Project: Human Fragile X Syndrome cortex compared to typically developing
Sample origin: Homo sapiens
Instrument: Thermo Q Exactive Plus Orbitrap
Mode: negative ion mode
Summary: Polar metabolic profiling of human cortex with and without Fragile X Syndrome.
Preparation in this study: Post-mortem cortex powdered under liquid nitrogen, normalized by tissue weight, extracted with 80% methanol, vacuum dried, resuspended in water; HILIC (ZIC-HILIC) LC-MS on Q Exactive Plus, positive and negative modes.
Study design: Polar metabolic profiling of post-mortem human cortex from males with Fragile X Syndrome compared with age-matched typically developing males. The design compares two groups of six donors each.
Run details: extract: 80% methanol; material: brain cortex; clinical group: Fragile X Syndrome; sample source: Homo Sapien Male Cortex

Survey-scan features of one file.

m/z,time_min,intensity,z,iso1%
131.035,0.06,1.4e5,-,-
131.090,0.11,3.4e4,-,-
88.039,0.18,2.7e5,-,-
130.086,0.21,3.1e5,-,-
107.035,0.23,2.4e5,-,-
134.046,0.23,4.4e4,-,-
134.894,0.23,3.4e4,-,-
78.966,0.25,3.5e4,-,-
99.925,0.28,4.4e4,-,-
114.933,0.30,7.3e4,-,-
216.853,0.33,8.4e4,-,-
128.034,0.38,3.3e5,1,5
145.051,0.38,2.7e5,-,-
91.029,0.38,2.1e5,-,-
121.051,0.38,1.6e5,-,-
148.051,0.38,1.5e5,-,-
123.055,0.38,1.3e5,-,-
136.051,0.38,1.2e5,-,-
82.040,0.38,1.1e5,-,-
147.067,0.38,1.0e5,-,-
133.051,0.38,1.0e5,-,-
124.050,0.38,9.3e4,-,-
122.035,0.38,9.2e4,-,-
81.044,0.38,7.4e4,-,-
110.035,0.38,7.2e4,-,-
114.018,0.38,6.7e4,-,-
99.019,0.38,6.1e4,-,-
177.077,0.38,5.3e4,-,-
198.078,0.38,5.1e4,-,-
149.046,0.38,4.7e4,-,-
125.034,0.38,4.3e4,-,-
96.055,0.38,4.2e4,-,-
108.055,0.38,4.1e4,-,-
96.008,0.38,3.6e4,-,-
97.039,0.38,3.6e4,-,-
111.055,0.38,3.3e4,-,-
90.008,0.40,2.0e5,-,-
120.056,0.40,1.4e5,-,-
134.035,0.40,1.3e5,-,-
105.045,0.40,1.2e5,-,-
131.035,0.40,1.2e5,-,-
150.066,0.40,1.1e5,-,-
118.040,0.40,1.1e5,-,-
157.051,0.40,1.0e5,-,-
107.024,0.40,8.0e4,-,-
162.066,0.40,7.1e4,-,-
186.078,0.40,7.0e4,-,-
144.056,0.40,6.7e4,-,-
175.062,0.40,6.5e4,-,-
189.077,0.40,5.7e4,-,-
146.071,0.40,5.3e4,-,-
134.071,0.40,5.2e4,-,-
172.062,0.40,4.8e4,-,-
146.035,0.40,4.6e4,-,-
138.066,0.40,4.3e4,-,-
133.040,0.40,3.8e4,-,-
173.046,0.40,3.7e4,-,-
160.051,0.40,3.7e4,-,-
210.078,0.40,3.7e4,-,-
119.060,0.40,3.6e4,-,-
183.067,0.40,3.5e4,-,-
187.062,0.40,3.5e4,-,-
161.082,0.40,3.4e4,-,-
184.062,0.40,3.4e4,-,-
135.055,0.40,3.2e4,-,-
158.071,0.40,3.2e4,-,-
121.028,0.43,2.4e5,-,-
143.107,0.45,2.2e5,-,-
129.091,0.45,1.4e5,-,-
118.926,0.45,4.4e4,-,-
136.996,0.47,4.6e4,-,-
130.086,0.52,2.6e5,-,-
115.075,0.55,2.0e5,-,-
88.039,0.57,2.8e5,-,-
136.050,0.60,1.2e5,-,-
124.050,0.60,8.7e4,-,-
122.035,0.60,8.0e4,-,-
162.066,0.60,7.6e4,-,-
175.062,0.60,7.5e4,-,-
149.046,0.60,5.3e4,-,-
138.066,0.60,5.1e4,-,-
133.040,0.60,3.8e4,-,-
134.071,0.60,3.5e4,-,-
108.055,0.60,3.4e4,-,-
145.051,0.62,3.0e5,-,-
91.029,0.62,2.5e5,-,-
171.067,0.62,1.7e5,-,-
131.035,0.62,1.7e5,-,-
105.045,0.62,1.6e5,-,-
118.040,0.62,1.5e5,-,-
148.051,0.62,1.5e5,-,-
130.040,0.62,1.5e5,-,-
157.051,0.62,1.4e5,-,-
92.024,0.62,1.2e5,-,-
147.067,0.62,1.2e5,-,-
133.051,0.62,1.1e5,-,-
186.078,0.62,1.1e5,-,-
144.056,0.62,9.3e4,-,-
107.024,0.62,9.2e4,-,-
189.077,0.62,7.5e4,-,-
81.044,0.62,7.4e4,-,-
177.077,0.62,7.0e4,-,-
172.062,0.62,6.6e4,-,-
173.046,0.62,5.6e4,-,-
137.035,0.62,5.6e4,-,-
187.062,0.62,5.6e4,-,-
95.024,0.62,5.2e4,-,-
125.034,0.62,4.9e4,-,-
146.035,0.62,4.7e4,-,-
111.055,0.62,4.1e4,-,-
160.051,0.62,4.0e4,-,-
135.055,0.62,3.9e4,-,-
212.094,0.62,3.7e4,-,-
225.089,0.62,3.7e4,-,-
164.082,0.62,3.6e4,-,-
143.107,0.67,2.3e5,-,-
114.055,0.72,1.7e5,-,-
96.976,0.72,6.0e4,-,-
141.091,0.72,4.3e4,-,-
148.043,0.72,3.3e4,-,-
115.075,0.79,2.0e5,-,-
90.008,0.79,1.8e5,-,-
136.051,0.79,7.2e4,-,-
131.035,0.79,6.0e4,-,-
198.078,0.79,3.5e4,-,-
107.035,0.81,3.4e5,-,-
150.066,0.81,6.9e4,-,-
160.051,0.81,3.1e4,-,-
121.028,0.84,2.4e5,1,11
112.984,0.91,1.1e5,-,-
121.028,0.94,2.5e5,-,-
107.035,0.98,3.2e5,-,-
111.019,0.98,9.0e4,-,-
131.035,0.98,4.6e4,-,-
116.927,1.08,2.6e5,-,-
121.028,1.08,2.5e5,-,-
143.107,1.11,2.2e5,-,-
131.035,1.11,8.1e4,-,-
102.055,1.20,3.0e5,1,6
133.051,1.20,5.2e4,-,-
136.051,1.23,7.3e4,-,-
134.046,1.23,5.4e4,-,-
107.024,1.23,4.7e4,-,-
114.018,1.23,4.2e4,-,-
145.051,1.25,1.6e5,-,-
131.035,1.25,6.7e4,-,-
147.067,1.25,6.1e4,-,-
134.071,1.25,3.5e4,-,-
123.901,1.30,3.7e4,-,-
121.028,1.33,2.4e5,-,-
141.091,1.33,3.8e4,-,-
902.603,1.37,5.5e4,-,-
121.051,1.37,5.5e4,-,-
87.617,1.37,5.4e4,-,-
144.056,1.37,4.4e4,-,-
198.078,1.37,4.1e4,-,-
806.547,1.40,3.3e5,1,46
883.536,1.40,2.5e5,1,50
833.521,1.40,1.7e5,-,-
747.520,1.40,1.5e5,-,-
92.727,1.40,1.3e5,-,-
909.551,1.40,1.2e5,1,51
404.761,1.40,1.0e5,-,-
886.608,1.40,9.5e4,1,61
822.540,1.40,6.7e4,1,51
107.043,1.40,6.2e4,-,-
881.520,1.40,5.4e4,-,-
900.626,1.40,4.7e4,-,-
866.594,1.40,4.4e4,-,-
931.519,1.40,4.3e4,-,-
874.610,1.40,4.0e4,-,-
914.641,1.40,3.3e4,-,-
379.753,1.40,1.1e5,2,52
489.278,1.40,8.4e4,1,34
380.761,1.40,4.2e4,2,56
810.529,1.42,2.3e5,1,48
418.777,1.42,1.8e5,2,57
918.633,1.42,1.7e5,1,55
748.528,1.42,1.6e5,1,51
812.545,1.42,1.6e5,1,52
760.514,1.42,1.5e5,1,56
814.561,1.42,1.2e5,1,49
861.551,1.42,1.1e5,1,58
809.519,1.42,1.1e5,-,-
87.618,1.42,1.1e5,-,-
405.769,1.42,8.8e4,2,43
98.396,1.42,8.5e4,-,-
933.654,1.42,8.4e4,-,-
804.533,1.42,7.0e4,-,-
808.512,1.42,6.8e4,-,-
882.526,1.42,6.2e4,-,-
764.525,1.42,6.1e4,-,-
832.514,1.42,5.6e4,-,-
407.278,1.42,5.5e4,-,-
773.534,1.42,5.4e4,-,-
415.753,1.42,5.2e4,2,58
661.440,1.42,5.0e4,1,55
98.738,1.42,4.5e4,-,-
463.265,1.42,3.7e4,-,-
475.263,1.42,3.5e4,-,-
